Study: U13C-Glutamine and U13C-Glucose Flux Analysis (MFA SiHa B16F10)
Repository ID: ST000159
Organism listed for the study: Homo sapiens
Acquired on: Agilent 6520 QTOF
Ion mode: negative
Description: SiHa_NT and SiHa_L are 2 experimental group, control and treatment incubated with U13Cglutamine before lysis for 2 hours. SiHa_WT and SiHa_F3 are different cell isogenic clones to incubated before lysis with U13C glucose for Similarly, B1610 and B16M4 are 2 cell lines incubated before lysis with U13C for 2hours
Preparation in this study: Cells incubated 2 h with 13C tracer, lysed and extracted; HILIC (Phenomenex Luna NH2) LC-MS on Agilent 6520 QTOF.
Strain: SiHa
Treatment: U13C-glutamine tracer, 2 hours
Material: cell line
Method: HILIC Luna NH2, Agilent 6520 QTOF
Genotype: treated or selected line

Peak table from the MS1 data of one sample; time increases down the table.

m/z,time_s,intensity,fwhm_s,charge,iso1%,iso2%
318.888,1956,1.4e3,56,-,-,-
259.922,1956,1.1e3,16,-,-,-
370.867,1958,1.4e3,102,-,-,-
816.574,1958,1.2e3,52,-,-,-
291.099,1958,1.1e3,44,-,-,-
141.016,1959,1.3e3,133,-,-,-
327.023,1959,1.1e3,63,-,-,-
194.933,1961,2.4e3,20,-,-,-
249.027,1963,2.3e3,19,-,-,-
214.913,1963,1.1e3,99,-,-,-
234.923,1964,1.6e3,29,-,-,-
176.982,1964,1.0e3,56,-,-,-
334.140,1966,1.3e3,19,-,-,-
264.007,1967,1.2e3,35,-,-,-
409.241,1967,9.8e2,21,-,-,-
465.153,1970,1.5e3,23,-,-,-
406.156,1970,1.5e3,12,-,-,-
150.937,1970,9.8e2,64,-,-,-
754.573,1971,1.6e3,139,-,-,-
176.929,1972,1.2e3,21,-,-,-
291.102,1972,1.2e3,17,-,-,-
288.909,1974,1.7e3,61,-,-,-
171.138,1974,1.1e3,131,-,-,-
249.032,1975,2.2e3,21,-,-,-
233.046,1975,2.0e3,62,-,-,-
875.628,1975,1.0e3,36,-,-,-
312.984,1978,1.2e3,49,-,-,-
194.937,1981,2.5e3,19,-,-,-
290.060,1981,1.1e3,42,-,-,-
270.879,1982,1.7e3,13,-,-,-
256.236,1983,9.8e2,33,-,-,-
873.670,1985,1.4e3,8,-,-,-
968.000,1986,1.1e3,125,-,-,-
208.071,1988,2.8e3,419,-,-,-
293.893,1988,1.3e3,19,-,-,-
272.103,1988,1.0e3,28,-,-,-
334.145,1989,1.1e3,8,-,-,-
209.068,1989,1.1e3,40,-,-,-
286.099,1989,9.8e2,9,-,-,-
146.030,1991,1.3e3,19,-,-,-
742.539,1992,1.3e3,52,-,-,-
414.874,1993,1.5e3,77,-,-,-
249.029,1994,2.1e3,12,-,-,-
409.241,1994,1.1e3,22,-,-,-
174.058,1995,1.7e3,97,-,-,-
434.971,1996,1.3e3,107,-,-,-
284.267,1996,1.2e3,89,-,-,-
291.100,1996,1.0e3,22,-,-,-
288.907,1997,1.1e3,9,-,-,-
286.103,1997,1.0e3,10,-,-,-
195.036,1997,9.8e2,9,-,-,-
318.148,2000,1.2e3,113,-,-,-
270.881,2001,1.7e3,53,-,-,-
318.888,2008,1.2e3,29,-,-,-
872.650,2009,1.4e3,27,-,-,-
176.982,2009,1.0e3,51,-,-,-
194.930,2010,2.2e3,11,-,-,-
440.873,2011,1.5e3,41,-,-,-
409.238,2011,1.1e3,17,-,-,-
227.203,2013,1.6e3,11,-,-,-
442.133,2013,9.9e2,8,-,-,-
291.097,2015,1.0e3,17,-,-,-
209.069,2016,1.3e3,27,-,-,-
202.053,2016,9.9e2,24,-,-,-
214.913,2017,1.0e3,8,-,-,-
264.005,2017,1.0e3,15,-,-,-
176.929,2019,1.0e3,18,-,-,-
406.156,2022,1.4e3,6,-,-,-
98.952,2022,1.1e3,44,-,-,-
874.639,2024,1.0e3,53,-,-,-
194.937,2026,2.6e3,37,-,-,-
235.183,2028,1.2e3,12,-,-,-
291.096,2028,1.1e3,11,-,-,-
465.152,2029,1.3e3,9,-,-,-
284.265,2029,1.0e3,18,-,-,-
289.059,2030,2.5e3,36,-,-,-
209.067,2031,1.1e3,35,-,-,-
409.245,2031,9.8e2,11,-,-,-
318.886,2032,1.0e3,13,-,-,-
234.922,2033,1.9e3,45,-,-,-
334.143,2034,1.2e3,34,-,-,-
249.028,2036,2.5e3,24,-,-,-
293.889,2036,1.3e3,58,-,-,-
272.099,2036,9.9e2,8,-,-,-
872.656,2037,1.2e3,22,-,-,-
318.151,2037,1.0e3,14,-,-,-
334.143,2038,1.1e3,12,-,-,-
288.908,2039,1.7e3,7,-,-,-
380.905,2041,1.2e3,102,-,-,-
312.905,2043,1.4e3,128,1,35,-
330.913,2043,1.0e3,60,-,-,-
249.031,2045,2.4e3,46,-,-,-
465.160,2045,1.6e3,26,-,-,-
312.986,2045,1.3e3,47,-,-,-
266.149,2046,1.0e3,20,-,-,-
297.027,2048,9.9e2,52,-,-,-
334.146,2049,1.0e3,11,-,-,-
272.101,2050,1.3e3,38,-,-,-
288.911,2052,1.4e3,26,-,-,-
294.889,2054,1.2e3,80,-,-,-
176.981,2054,1.2e3,30,-,-,-
259.920,2054,1.1e3,76,-,-,-
358.878,2054,9.8e2,47,-,-,-
325.029,2056,1.9e3,87,1,33,-
406.160,2057,1.5e3,41,-,-,-
192.069,2060,1.2e3,39,-,-,-
318.147,2060,9.8e2,28,-,-,-
275.105,2062,1.9e3,18,-,-,-
176.928,2062,1.0e3,15,-,-,-
253.021,2063,1.8e3,25,-,-,-
134.972,2066,1.3e3,63,-,-,-
249.029,2069,2.4e3,13,-,-,-
334.146,2070,1.2e3,16,-,-,-
194.933,2071,2.5e3,14,-,-,-
288.908,2073,1.3e3,9,-,-,-
318.888,2073,1.2e3,47,-,-,-
345.088,2075,9.9e2,18,-,-,-
249.033,2080,2.3e3,11,-,-,-
176.983,2080,1.1e3,22,-,-,-
253.018,2081,1.9e3,34,-,-,-
192.069,2081,1.1e3,13,-,-,-
210.927,2082,3.2e3,22,-,-,-
406.157,2082,1.6e3,20,-,-,-
465.158,2082,1.5e3,9,-,-,-
288.912,2083,1.2e3,11,-,-,-
209.067,2088,1.1e3,8,-,-,-
249.029,2089,2.0e3,8,-,-,-
409.237,2090,1.0e3,10,-,-,-
266.152,2094,1.1e3,51,-,-,-
